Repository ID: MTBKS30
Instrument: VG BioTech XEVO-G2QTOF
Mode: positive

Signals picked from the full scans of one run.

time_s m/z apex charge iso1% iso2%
418 527.204 2.0e2 - - -
418 535.230 1.7e2 - - -
418 217.191 1.9e2 - - -
420 509.182 3.0e2 - - -
420 184.987 3.0e2 - - -
420 128.952 2.4e2 - - -
420 112.519 1.8e2 - - -
420 295.225 1.4e2 - - -
420 148.061 1.3e2 - - -
420 604.216 1.2e2 - - -
420 251.140 4.2e2 - - -
420 139.986 3.6e2 - - -
420 185.153 1.8e2 - - -
420 527.177 1.4e2 - - -
420 293.204 1.3e2 - - -
420 569.178 1.2e2 - - -
421 149.129 1.6e2 - - -
421 130.964 1.3e2 - - -
421 102.034 1.4e2 - - -
421 183.135 1.3e2 - - -
421 195.996 1.2e2 - - -
421 186.988 1.1e2 - - -
421 511.192 3.5e2 - - -
421 190.957 1.8e2 - - -
421 455.274 1.6e2 - - -
421 135.117 1.5e2 - - -
421 473.289 1.5e2 - - -
421 525.204 1.2e2 - - -
422 527.185 2.9e2 - - -
422 169.981 2.1e2 - - -
422 186.957 1.9e2 - - -
422 121.062 1.4e2 - - -
422 224.168 2.0e2 - - -
422 211.169 1.6e2 - - -
422 188.960 1.3e2 - - -
422 291.197 3.0e2 - - -
422 171.991 1.4e2 - - -
422 224.172 1.1e2 - - -
422 153.125 2.5e2 - - -
422 167.145 1.4e2 - - -
423 324.214 4.4e2 - - -
423 128.949 1.6e2 - - -
423 147.116 2.2e2 - - -
423 224.161 1.9e2 - - -
423 130.965 1.8e2 - - -
423 405.281 5.0e2 1 26 -
423 521.248 2.6e2 1 48 -
423 295.230 1.8e2 - - -
423 130.049 1.7e2 - - -
423 221.188 1.6e2 - - -
423 525.226 1.5e2 - - -
423 167.139 1.5e2 - - -
423 587.193 3.4e2 - - -
423 423.290 3.3e2 - - -
423 293.215 2.9e2 - - -
423 527.189 2.8e2 - - -
423 123.116 1.4e2 - - -
423 91.504 1.1e2 - - -
423 521.255 3.4e2 - - -
423 102.035 1.6e2 - - -
423 509.172 1.5e2 - - -
424 539.258 5.1e2 - - -
424 587.209 2.8e2 - - -
424 90.505 2.7e2 - - -
424 525.213 1.9e2 - - -
424 540.275 1.8e2 - - -
424 311.221 3.2e2 1 30 -
424 267.196 1.5e2 - - -
424 293.210 3.0e2 - - -
424 214.089 2.4e2 - - -
424 203.181 1.2e2 - - -
424 275.196 1.2e2 - - -
424 539.276 3.3e2 - - -
424 149.930 2.2e2 - - -
424 358.303 1.6e2 - - -
425 253.217 1.8e2 - - -
425 250.137 1.5e2 - - -
425 147.931 1.5e2 - - -
425 167.145 1.5e2 - - -
425 102.033 1.3e2 - - -
425 509.190 1.7e2 - - -
425 142.122 1.4e2 - - -
425 183.138 1.3e2 - - -
425 291.192 1.3e2 - - -
425 511.186 1.2e2 - - -
426 128.110 1.6e2 - - -
426 111.520 2.2e2 - - -
426 199.170 1.7e2 - - -
426 176.092 1.7e2 - - -
426 195.996 1.7e2 - - -
426 511.208 1.5e2 - - -
426 549.219 1.5e2 - - -
426 1035.358 2.2e2 - - -
426 128.949 1.4e2 - - -
426 148.066 1.3e2 - - -
426 293.207 2.7e2 - - -
426 111.523 2.4e2 - - -
426 195.137 1.2e2 - - -
427 186.956 2.4e2 - - -
427 311.217 2.3e2 - - -
